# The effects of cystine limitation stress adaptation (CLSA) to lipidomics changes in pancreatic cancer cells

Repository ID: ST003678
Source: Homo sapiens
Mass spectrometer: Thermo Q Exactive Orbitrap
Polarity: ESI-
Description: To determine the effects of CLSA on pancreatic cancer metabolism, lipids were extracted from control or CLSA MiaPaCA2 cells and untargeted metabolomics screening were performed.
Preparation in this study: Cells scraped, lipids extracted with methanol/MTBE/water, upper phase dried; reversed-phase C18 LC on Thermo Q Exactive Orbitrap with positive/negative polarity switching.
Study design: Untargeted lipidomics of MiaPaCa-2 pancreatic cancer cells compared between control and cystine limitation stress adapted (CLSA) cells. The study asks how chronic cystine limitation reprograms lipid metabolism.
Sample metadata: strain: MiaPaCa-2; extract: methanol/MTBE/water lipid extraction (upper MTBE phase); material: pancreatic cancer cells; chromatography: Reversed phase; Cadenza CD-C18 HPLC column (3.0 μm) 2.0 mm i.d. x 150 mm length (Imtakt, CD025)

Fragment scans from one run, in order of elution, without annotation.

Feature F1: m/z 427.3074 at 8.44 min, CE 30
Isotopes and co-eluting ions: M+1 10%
strong (>30%): 383.296
medium (5-30%): 112.987 61.988
weak (<5%): 384.300 334.816 328.090 302.168 183.103 111.100 95.118 87.009 77.084 68.996

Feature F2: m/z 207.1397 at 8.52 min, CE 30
strong (>30%): 207.140 162.984
medium (5-30%): 163.005 118.994
weak (<5%): 187.000 166.993 163.987 160.948 160.941 157.120 146.989 146.922 139.002 133.927 103.921 96.922 92.997 76.944 61.988

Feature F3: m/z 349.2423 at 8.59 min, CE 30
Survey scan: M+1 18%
strong (>30%): 349.242
medium (5-30%): 96.961 61.988
weak (<5%): 234.758 197.044 145.052 129.977 126.904 118.945 112.987 109.067 99.046 87.009

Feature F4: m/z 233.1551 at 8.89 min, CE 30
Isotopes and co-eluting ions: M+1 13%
strong (>30%): 233.155
weak (<5%): 186.947 164.958 112.987 96.971 83.051

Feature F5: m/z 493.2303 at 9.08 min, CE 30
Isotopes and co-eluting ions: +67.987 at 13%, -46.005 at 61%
strong (>30%): 224.070 78.959 61.988
medium (5-30%): 400.081 267.270 225.073 135.993 129.903 124.958 108.057 87.009 65.977

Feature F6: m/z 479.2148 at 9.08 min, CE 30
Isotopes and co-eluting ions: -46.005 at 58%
strong (>30%): 69.067 61.988
medium (5-30%): 452.735 408.389 355.722 343.786 313.225 265.190 257.309 199.977 197.052 178.950 130.016 103.081 97.999 87.009

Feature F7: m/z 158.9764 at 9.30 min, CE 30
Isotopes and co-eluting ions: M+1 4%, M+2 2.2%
strong (>30%): 115.922
medium (5-30%): 130.985 101.025 97.067 57.034
weak (<5%): 158.976 116.930 116.922 115.078 113.062 102.990 59.014

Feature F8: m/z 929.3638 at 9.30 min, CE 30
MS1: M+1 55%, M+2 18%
strong (>30%): 571.168 78.959
medium (5-30%): 886.746 447.783 386.373 379.832 227.808 129.108

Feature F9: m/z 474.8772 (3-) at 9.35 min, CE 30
strong (>30%): 384.515 173.046 112.987
medium (5-30%): 1246.829 334.710 229.717 225.923 198.486 122.626 114.220 108.164

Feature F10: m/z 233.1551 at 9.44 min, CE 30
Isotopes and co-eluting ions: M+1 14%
strong (>30%): 233.155
weak (<5%): 164.958 96.971 83.051

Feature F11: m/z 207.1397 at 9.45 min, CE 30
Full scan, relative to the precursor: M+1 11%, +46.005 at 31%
strong (>30%): 207.140 162.984
medium (5-30%): 163.005 118.994
weak (<5%): 186.999 166.993 160.948 160.941 146.988 143.014 142.993 139.003 123.948 103.921 101.958 99.007 92.997 87.926 87.009 69.042 61.988

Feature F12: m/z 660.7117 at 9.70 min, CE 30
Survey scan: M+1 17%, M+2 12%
strong (>30%): 68.997
medium (5-30%): 563.417 531.493 510.795 407.465 342.929 341.944 306.718 196.947 147.861 133.152 132.041 68.999 61.988

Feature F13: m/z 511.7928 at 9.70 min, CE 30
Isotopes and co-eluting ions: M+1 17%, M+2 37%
strong (>30%): 97.262 69.515 61.988
medium (5-30%): 410.794 206.427 119.503 108.689 90.131 71.162 67.068 62.407 56.159

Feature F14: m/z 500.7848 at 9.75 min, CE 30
strong (>30%): 294.164 274.290 238.185 172.079 131.945 112.987 72.999 61.988 53.919

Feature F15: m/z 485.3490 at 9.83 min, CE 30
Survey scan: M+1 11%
strong (>30%): 255.233 173.083 111.083 68.884
medium (5-30%): 377.038 256.237 253.028 247.119 235.955 229.109 112.987 79.958 68.885 61.988
weak (<5%): 450.194 220.273 174.897 139.868 118.071 101.100 66.995 53.012

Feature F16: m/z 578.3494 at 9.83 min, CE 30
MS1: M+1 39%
strong (>30%): 68.909 61.988
medium (5-30%): 510.660 444.875 422.228 392.671 366.365 336.923 306.713 303.684 203.165 169.938 85.054 80.950 80.029 76.911

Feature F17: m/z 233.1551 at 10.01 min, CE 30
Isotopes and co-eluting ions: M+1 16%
strong (>30%): 233.155
weak (<5%): 164.958 96.971 83.051

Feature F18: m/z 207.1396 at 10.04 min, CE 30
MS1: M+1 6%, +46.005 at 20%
strong (>30%): 207.140 162.984
medium (5-30%): 118.994
weak (<5%): 187.000 166.993 163.077 163.005 154.094 146.988 143.014 142.994 139.002 125.119 123.947 116.157 103.921 99.997 92.997 87.926 75.005 61.988

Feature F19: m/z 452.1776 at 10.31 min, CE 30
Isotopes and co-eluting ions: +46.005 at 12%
strong (>30%): 61.988
medium (5-30%): 213.897 112.987
weak (<5%): 197.869 149.032 123.101 91.053

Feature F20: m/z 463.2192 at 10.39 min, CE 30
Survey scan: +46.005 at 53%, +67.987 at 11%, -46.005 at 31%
strong (>30%): 87.009 61.988
medium (5-30%): 333.156 318.982 274.020 257.140 240.728 199.110 155.872 154.119 147.089 145.051 113.062 112.987 95.051 93.028 52.050

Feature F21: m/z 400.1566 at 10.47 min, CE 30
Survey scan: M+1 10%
strong (>30%): 355.159 115.922 112.987 99.927
medium (5-30%): 333.345 312.362 299.712 165.105 159.914 144.924 116.930 93.979 63.885 63.008 61.988

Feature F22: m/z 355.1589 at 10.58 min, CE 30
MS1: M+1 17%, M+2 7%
strong (>30%): 355.159 116.930 115.922 99.927
medium (5-30%): 343.158
weak (<5%): 325.148 311.169 231.005 210.999 117.937 117.930 99.046 87.009 61.988 59.014

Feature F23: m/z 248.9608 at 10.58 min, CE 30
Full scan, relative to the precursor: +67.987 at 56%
strong (>30%): 112.987
weak (<5%): 228.991 180.923 180.914 154.975 115.922 99.927 61.988

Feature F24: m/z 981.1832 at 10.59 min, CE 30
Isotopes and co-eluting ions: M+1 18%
strong (>30%): 553.103 227.899 204.097 115.921

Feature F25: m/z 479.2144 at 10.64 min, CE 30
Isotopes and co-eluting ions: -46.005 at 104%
strong (>30%): 61.988
medium (5-30%): 442.360 377.669 372.773 282.180 267.311 208.154 137.062 136.138 70.951 63.983 57.034 55.006

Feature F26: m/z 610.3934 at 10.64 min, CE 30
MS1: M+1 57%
strong (>30%): 355.159 69.005 69.003 61.988
medium (5-30%): 518.073 478.830 466.276 425.692 213.788 170.174 132.834 69.002 66.949 64.039

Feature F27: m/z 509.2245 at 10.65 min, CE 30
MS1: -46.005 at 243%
strong (>30%): 61.988
medium (5-30%): 99.046 87.009
weak (<5%): 178.891 113.917 102.899 97.067 82.971 60.027 59.014 57.034

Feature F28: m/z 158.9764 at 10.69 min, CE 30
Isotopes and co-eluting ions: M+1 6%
strong (>30%): 115.922
medium (5-30%): 130.985 97.067 57.034
weak (<5%): 158.976 132.924 116.930 116.922 115.078 102.990 101.025 97.031 68.996

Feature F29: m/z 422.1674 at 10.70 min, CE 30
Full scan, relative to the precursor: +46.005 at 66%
strong (>30%): 61.988
weak (<5%): 393.114 299.770 287.757 239.818 208.068 195.001 186.846 143.099 57.034 54.991

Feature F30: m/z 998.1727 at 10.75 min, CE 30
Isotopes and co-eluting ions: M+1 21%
strong (>30%): 950.966 948.410 864.937 817.989 554.073 507.150 445.535 383.935 331.090 276.241 269.961 227.933 194.927 189.078 167.137 149.036 145.907
